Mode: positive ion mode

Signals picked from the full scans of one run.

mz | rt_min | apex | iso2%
112.050 | 1.76 | 6.4e3 | -
629.098 | 1.76 | 5.3e3 | -
173.000 | 1.76 | 3.3e3 | -
382.521 | 1.76 | 3.2e3 | -
291.056 | 1.76 | 1.0e4 | -
262.163 | 1.76 | 3.6e3 | -
250.080 | 1.77 | 4.5e3 | -
258.130 | 1.77 | 3.1e3 | -
293.074 | 1.77 | 1.3e4 | -
159.027 | 1.77 | 6.5e3 | -
147.989 | 1.77 | 3.4e3 | -
275.987 | 1.77 | 2.7e3 | -
309.167 | 1.78 | 4.8e3 | -
328.141 | 1.78 | 4.3e3 | -
254.997 | 1.78 | 3.9e3 | -
263.928 | 1.78 | 2.7e3 | -
274.965 | 1.79 | 4.8e3 | -
920.274 | 1.79 | 4.4e3 | -
339.666 | 1.79 | 4.2e3 | -
239.969 | 1.79 | 4.2e3 | -
258.133 | 1.79 | 3.3e3 | -
358.644 | 1.79 | 2.6e3 | -
656.347 | 1.80 | 6.5e3 | -
439.178 | 1.81 | 3.8e3 | -
152.058 | 1.81 | 3.7e3 | -
285.667 | 1.81 | 8.2e3 | -
304.638 | 1.81 | 4.0e3 | -
412.256 | 1.82 | 9.7e3 | -
570.323 | 1.82 | 5.7e3 | -
322.047 | 1.82 | 3.7e3 | -
294.044 | 1.82 | 2.7e3 | -
167.012 | 1.82 | 8.2e3 | -
385.224 | 1.82 | 4.0e3 | -
302.178 | 1.82 | 3.9e3 | -
605.134 | 1.82 | 3.8e3 | -
239.966 | 1.83 | 4.2e3 | -
174.053 | 1.83 | 3.4e3 | -
192.065 | 1.83 | 1.3e4 | -
209.092 | 1.83 | 6.5e3 | -
246.206 | 1.83 | 5.2e3 | -
319.635 | 1.83 | 2.7e3 | -
271.920 | 1.83 | 2.7e3 | -
146.059 | 1.84 | 7.5e3 | -
594.299 | 1.84 | 6.9e3 | -
499.115 | 1.84 | 2.9e3 | -
603.262 | 1.85 | 7.7e3 | -
321.108 | 1.85 | 6.2e3 | -
100.076 | 1.85 | 6.2e3 | -
351.162 | 1.85 | 4.8e3 | -
255.000 | 1.85 | 3.4e3 | -
467.574 | 1.86 | 5.6e3 | -
486.548 | 1.86 | 5.4e3 | -
349.713 | 1.86 | 3.0e3 | -
334.520 | 1.87 | 1.2e4 | -
278.071 | 1.87 | 9.6e3 | -
338.049 | 1.87 | 9.2e3 | -
388.010 | 1.87 | 8.2e3 | -
280.674 | 1.87 | 7.6e3 | -
652.062 | 1.87 | 6.9e3 | -
346.537 | 1.87 | 6.2e3 | -
383.011 | 1.87 | 5.6e3 | -
268.103 | 1.87 | 4.7e3 | -
675.092 | 1.87 | 4.0e3 | -
263.354 | 1.87 | 4.0e3 | -
272.169 | 1.87 | 2.8e3 | -
660.570 | 1.87 | 2.7e3 | -
269.358 | 1.87 | 2.6e3 | -
691.062 | 1.87 | 8.5e3 | -
560.338 | 1.87 | 7.2e3 | -
397.014 | 1.87 | 6.3e3 | -
582.320 | 1.87 | 5.0e3 | -
330.058 | 1.87 | 4.5e3 | -
367.564 | 1.87 | 4.0e3 | -
347.048 | 1.87 | 3.9e3 | -
252.107 | 1.87 | 2.9e3 | -
558.277 | 1.87 | 2.7e3 | -
153.040 | 1.88 | 1.4e4 | -
335.055 | 1.88 | 9.0e3 | -
556.004 | 1.88 | 8.3e3 | -
413.204 | 1.88 | 6.1e3 | -
355.537 | 1.88 | 4.8e3 | -
363.036 | 1.88 | 4.7e3 | -
420.080 | 1.88 | 3.7e3 | -
405.008 | 1.88 | 3.6e3 | -
236.992 | 1.88 | 2.6e3 | -
574.016 | 1.88 | 2.6e3 | -
550.116 | 1.88 | 1.0e4 | -
307.063 | 1.88 | 9.0e3 | -
458.272 | 1.88 | 7.0e3 | -
310.176 | 1.88 | 6.3e3 | -
518.055 | 1.88 | 6.1e3 | -
454.182 | 1.88 | 5.8e3 | -
294.536 | 1.88 | 4.1e3 | -
396.008 | 1.88 | 3.0e3 | -
247.167 | 1.88 | 2.8e3 | -
707.053 | 1.89 | 8.1e3 | -
487.575 | 1.89 | 6.0e3 | -
517.530 | 1.89 | 5.9e3 | -
490.569 | 1.89 | 5.4e3 | -
378.216 | 1.89 | 3.3e3 | -
462.003 | 1.89 | 2.7e3 | -
992.290 | 1.89 | 2.7e3 | -
716.392 | 1.89 | 7.7e3 | -
506.549 | 1.89 | 5.1e3 | -
738.376 | 1.89 | 4.7e3 | -
254.161 | 1.89 | 4.3e3 | -
493.292 | 1.89 | 3.9e3 | -
455.544 | 1.89 | 3.2e3 | -
506.014 | 1.89 | 3.1e3 | -
958.149 | 1.89 | 2.7e3 | -
509.541 | 1.89 | 2.6e3 | -
358.700 | 1.89 | 2.5e3 | -
279.092 | 1.90 | 7.7e3 | -
487.041 | 1.90 | 7.2e3 | -
468.068 | 1.90 | 6.4e3 | -
486.283 | 1.90 | 4.7e3 | -
272.021 | 1.90 | 4.0e3 | -
407.237 | 1.90 | 3.9e3 | -
504.283 | 1.90 | 2.7e3 | -
267.029 | 1.90 | 1.4e4 | -
333.991 | 1.90 | 1.2e4 | -
204.034 | 1.90 | 1.1e4 | -
188.068 | 1.90 | 9.8e3 | -
77.038 | 1.90 | 8.3e3 | -
453.065 | 1.90 | 8.0e3 | -
534.189 | 1.90 | 5.7e3 | -
692.045 | 1.90 | 4.9e3 | -
935.122 | 1.90 | 4.8e3 | -
233.552 | 1.90 | 4.6e3 | -
973.075 | 1.90 | 3.0e3 | -
107.049 | 1.90 | 2.9e3 | -
620.589 | 1.90 | 2.5e3 | -
119.073 | 1.91 | 1.5e4 | -
131.049 | 1.91 | 1.1e4 | -
572.135 | 1.91 | 1.1e4 | -
93.070 | 1.91 | 9.9e3 | -
302.000 | 1.91 | 8.9e3 | -
234.059 | 1.91 | 8.8e3 | -
245.061 | 1.91 | 6.4e3 | -
391.093 | 1.91 | 6.0e3 | -
428.287 | 1.91 | 5.3e3 | -
117.057 | 1.91 | 4.9e3 | -
286.574 | 1.91 | 4.5e3 | -
352.000 | 1.91 | 4.2e3 | -
210.051 | 1.91 | 4.0e3 | -
388.086 | 1.91 | 3.5e3 | -
385.084 | 1.91 | 2.7e3 | -
174.015 | 1.91 | 2.7e3 | -
491.584 | 1.92 | 4.6e3 | -
629.134 | 1.92 | 4.3e3 | -
458.570 | 1.92 | 4.2e3 | -
447.594 | 1.92 | 3.2e3 | -
466.568 | 1.92 | 2.7e3 | -
339.069 | 1.92 | 2.6e3 | -
439.596 | 1.92 | 8.4e3 | -
674.378 | 1.92 | 4.6e3 | -
696.361 | 1.92 | 3.6e3 | -
337.696 | 1.92 | 3.4e3 | -
281.113 | 1.92 | 3.2e3 | -
447.056 | 1.92 | 3.2e3 | -
592.609 | 1.92 | 3.1e3 | -
499.042 | 1.92 | 3.1e3 | -
510.556 | 1.92 | 2.6e3 | -
589.140 | 1.93 | 1.7e4 | -
573.142 | 1.93 | 1.6e4 | -
306.051 | 1.93 | 1.2e4 | -
462.100 | 1.93 | 7.6e3 | -
314.047 | 1.93 | 4.9e3 | -
476.035 | 1.93 | 3.8e3 | -
287.076 | 1.93 | 2.9e3 | -
298.115 | 1.93 | 1.4e4 | -
479.289 | 1.93 | 7.8e3 | -
414.269 | 1.93 | 4.5e3 | -
207.639 | 1.93 | 3.6e3 | -
315.054 | 1.93 | 3.2e3 | -
357.249 | 1.94 | 1.6e4 | -
244.165 | 1.94 | 1.5e4 | -
440.090 | 1.94 | 7.4e3 | -
179.129 | 1.94 | 5.3e3 | -
490.285 | 1.94 | 4.8e3 | -
480.073 | 1.94 | 3.6e3 | -
385.717 | 1.94 | 3.4e3 | -
600.601 | 1.94 | 3.4e3 | -
593.105 | 1.94 | 2.8e3 | -
465.272 | 1.94 | 2.6e3 | -
483.273 | 1.94 | 1.3e4 | -
438.745 | 1.94 | 3.5e3 | -
441.216 | 1.94 | 3.5e3 | -
421.757 | 1.94 | 3.2e3 | -
308.687 | 1.94 | 3.1e3 | -
449.734 | 1.94 | 2.9e3 | -
457.729 | 1.94 | 2.8e3 | -
549.280 | 1.94 | 2.6e3 | -
323.069 | 1.95 | 9.5e3 | -
236.070 | 1.95 | 5.3e3 | -
440.966 | 1.95 | 4.8e3 | -
587.617 | 1.95 | 4.3e3 | -
494.264 | 1.95 | 3.3e3 | -
581.099 | 1.95 | 2.9e3 | -
467.057 | 1.95 | 2.8e3 | -
600.070 | 1.95 | 2.7e3 | -
285.169 | 1.96 | 7.0e3 | -
392.714 | 1.96 | 6.0e3 | -
480.257 | 1.96 | 5.9e3 | -
381.722 | 1.96 | 5.9e3 | -
364.703 | 1.96 | 4.0e3 | -
278.160 | 1.96 | 3.5e3 | -
401.214 | 1.96 | 3.2e3 | -
587.268 | 1.96 | 3.1e3 | -
342.044 | 1.96 | 3.1e3 | -
458.730 | 1.96 | 2.5e3 | -
240.102 | 1.96 | 1.6e4 | -
262.083 | 1.96 | 4.3e3 | -
751.381 | 1.96 | 3.2e3 | -
412.246 | 1.96 | 2.9e3 | -
263.596 | 1.97 | 1.0e4 | -
342.165 | 1.97 | 6.5e3 | -
398.176 | 1.97 | 3.0e3 | -
335.517 | 1.97 | 2.9e3 | -
258.130 | 1.97 | 2.9e3 | -
346.963 | 1.97 | 2.7e3 | -
612.077 | 1.97 | 2.6e3 | -
305.085 | 1.98 | 1.4e4 | -
574.130 | 1.98 | 1.0e4 | -
236.073 | 1.98 | 5.6e3 | -
306.542 | 1.98 | 3.9e3 | -
552.735 | 1.98 | 3.5e3 | -
409.892 | 1.98 | 2.6e3 | -
265.080 | 1.98 | 8.3e3 | -
328.696 | 1.98 | 7.9e3 | -
430.204 | 1.98 | 5.9e3 | -
515.317 | 1.98 | 5.7e3 | -
465.703 | 1.98 | 4.8e3 | -
371.540 | 1.98 | 4.0e3 | -
282.119 | 1.98 | 4.0e3 | -
589.778 | 1.98 | 3.6e3 | -
285.134 | 1.98 | 3.4e3 | -
408.221 | 1.99 | 1.5e4 | -
498.229 | 1.99 | 9.5e3 | -
523.225 | 1.99 | 4.9e3 | -
506.210 | 1.99 | 4.6e3 | -
534.215 | 1.99 | 3.7e3 | -
443.723 | 1.99 | 3.7e3 | -
337.810 | 1.99 | 3.6e3 | -
350.708 | 1.99 | 2.9e3 | -
517.206 | 1.99 | 2.7e3 | -
487.241 | 1.99 | 1.3e4 | -
520.210 | 1.99 | 3.6e3 | -
565.275 | 1.99 | 3.4e3 | -
370.204 | 2.00 | 1.0e4 | -
257.975 | 2.00 | 8.9e3 | -
427.750 | 2.00 | 5.3e3 | -
438.744 | 2.00 | 4.0e3 | -
294.142 | 2.00 | 3.0e3 | -
600.345 | 2.01 | 1.0e4 | -
565.779 | 2.01 | 7.8e3 | -
601.766 | 2.01 | 5.9e3 | -
557.796 | 2.01 | 3.8e3 | -
584.753 | 2.01 | 3.2e3 | -
576.767 | 2.01 | 2.9e3 | -
622.326 | 2.01 | 2.8e3 | -
529.310 | 2.01 | 2.8e3 | -
398.207 | 2.01 | 2.8e3 | -
377.522 | 2.01 | 1.1e4 | -
194.154 | 2.02 | 1.0e4 | -
88.023 | 2.02 | 8.2e3 | -
280.098 | 2.02 | 6.8e3 | -
188.918 | 2.02 | 6.5e3 | -
558.292 | 2.02 | 6.2e3 | -
100.112 | 2.02 | 6.0e3 | -
297.923 | 2.02 | 4.4e3 | -
291.968 | 2.02 | 3.1e3 | -
374.877 | 2.02 | 8.0e3 | -
400.674 | 2.02 | 4.8e3 | -
231.907 | 2.02 | 3.6e3 | -
182.985 | 2.02 | 2.9e3 | -
537.279 | 2.03 | 3.3e3 | -
329.672 | 2.03 | 2.7e3 | -
370.730 | 2.04 | 7.6e3 | -
394.220 | 2.04 | 4.5e3 | -
326.143 | 2.04 | 2.8e3 | -
118.122 | 2.04 | 5.2e3 | -
316.183 | 2.04 | 3.0e3 | -
272.933 | 2.05 | 4.8e3 | -
337.196 | 2.05 | 2.9e3 | -
257.979 | 2.05 | 9.5e3 | -
247.128 | 2.05 | 4.6e3 | -
255.598 | 2.05 | 3.5e3 | -
258.130 | 2.05 | 2.8e3 | -
566.765 | 2.06 | 4.4e3 | -
324.677 | 2.06 | 3.0e3 | -
137.047 | 2.06 | 2.8e3 | -
438.739 | 2.06 | 2.6e3 | -
220.023 | 2.06 | 6.0e3 | -
411.194 | 2.06 | 2.9e3 | -
400.208 | 2.06 | 2.8e3 | -
295.128 | 2.07 | 7.3e3 | -
446.906 | 2.07 | 4.0e3 | -
239.969 | 2.07 | 5.4e3 | -
365.241 | 2.07 | 3.8e3 | -
258.133 | 2.07 | 2.8e3 | -
368.874 | 2.08 | 5.9e3 | -
496.253 | 2.08 | 2.9e3 | -
635.324 | 2.08 | 9.2e3 | -
679.287 | 2.08 | 5.6e3 | -
272.936 | 2.08 | 5.2e3 | -
340.148 | 2.08 | 4.6e3 | -
657.307 | 2.08 | 3.8e3 | -
525.245 | 2.08 | 2.9e3 | -
395.902 | 2.08 | 2.5e3 | -
539.796 | 2.09 | 5.4e3 | -
403.715 | 2.10 | 2.8e3 | -
387.669 | 2.10 | 2.9e3 | -
383.028 | 2.11 | 3.5e3 | -
242.097 | 2.11 | 7.9e3 | -
202.013 | 2.11 | 5.6e3 | -
195.121 | 2.11 | 4.7e3 | -
221.653 | 2.11 | 3.6e3 | -
317.100 | 2.11 | 2.7e3 | -
298.040 | 2.12 | 3.6e3 | -
364.203 | 2.12 | 3.3e3 | -
343.199 | 2.12 | 3.2e3 | -
424.719 | 2.12 | 3.1e3 | -
282.907 | 2.12 | 2.8e3 | -
446.227 | 2.12 | 2.7e3 | -
659.329 | 2.13 | 4.9e3 | -
352.148 | 2.13 | 3.5e3 | -
252.074 | 2.13 | 6.7e3 | -
334.112 | 2.13 | 3.6e3 | -
301.695 | 2.13 | 2.8e3 | -
290.944 | 2.14 | 8.1e3 | -
409.170 | 2.15 | 7.6e3 | -
803.413 | 2.15 | 7.1e3 | -
413.201 | 2.15 | 6.8e3 | -
425.681 | 2.15 | 5.6e3 | -
578.299 | 2.15 | 4.8e3 | -
300.691 | 2.15 | 3.5e3 | -
414.689 | 2.15 | 3.3e3 | -
485.285 | 2.15 | 3.2e3 | -
247.128 | 2.15 | 1.3e4 | -
185.022 | 2.15 | 1.2e4 | -
495.057 | 2.15 | 9.7e3 | -
495.254 | 2.15 | 7.2e3 | -
461.253 | 2.15 | 6.9e3 | -
406.200 | 2.15 | 6.9e3 | -
618.565 | 2.15 | 5.7e3 | -
402.211 | 2.15 | 4.8e3 | -
432.180 | 2.15 | 3.4e3 | -
393.731 | 2.15 | 2.6e3 | -
494.859 | 2.16 | 6.3e3 | -
618.314 | 2.16 | 4.6e3 | -
495.460 | 2.16 | 3.2e3 | -
201.124 | 2.16 | 3.1e3 | -
258.130 | 2.16 | 2.9e3 | -
404.223 | 2.16 | 2.7e3 | -
431.533 | 2.17 | 5.5e3 | -
635.802 | 2.17 | 5.0e3 | -
416.288 | 2.17 | 4.6e3 | -
624.814 | 2.17 | 3.1e3 | -
169.045 | 2.17 | 5.9e3 | -
263.154 | 2.17 | 4.1e3 | -
533.329 | 2.17 | 3.6e3 | -
260.199 | 2.17 | 2.9e3 | -
453.195 | 2.17 | 2.8e3 | -
333.211 | 2.17 | 2.7e3 | -
218.977 | 2.17 | 2.5e3 | -
390.209 | 2.18 | 3.7e3 | -
375.195 | 2.18 | 2.7e3 | -
419.876 | 2.18 | 2.5e3 | -
612.818 | 2.19 | 6.9e3 | -
225.124 | 2.19 | 3.8e3 | -
490.784 | 2.19 | 3.4e3 | -
302.414 | 2.19 | 3.2e3 | -
489.266 | 2.19 | 3.1e3 | -
349.144 | 2.19 | 2.8e3 | -
267.467 | 2.19 | 1.1e4 | -
345.195 | 2.19 | 4.3e3 | -
421.531 | 2.19 | 3.5e3 | -
190.087 | 2.19 | 2.9e3 | -
378.213 | 2.20 | 5.4e3 | -
543.621 | 2.20 | 3.5e3 | -
207.110 | 2.20 | 9.1e3 | -
201.042 | 2.20 | 4.0e3 | -
185.128 | 2.20 | 3.7e3 | -
389.240 | 2.20 | 3.3e3 | -
505.234 | 2.20 | 2.8e3 | -
575.255 | 2.21 | 4.1e3 | -
384.721 | 2.21 | 3.4e3 | -
460.720 | 2.21 | 5.0e3 | -
471.712 | 2.21 | 4.1e3 | -
433.565 | 2.21 | 3.8e3 | -
409.435 | 2.21 | 3.0e3 | -
493.691 | 2.21 | 2.6e3 | -
218.974 | 2.21 | 2.6e3 | -
454.191 | 2.21 | 2.5e3 | -
239.966 | 2.22 | 6.3e3 | -
403.563 | 2.22 | 6.0e3 | -
432.701 | 2.22 | 5.7e3 | -
334.160 | 2.22 | 4.9e3 | -
403.903 | 2.22 | 3.6e3 | -
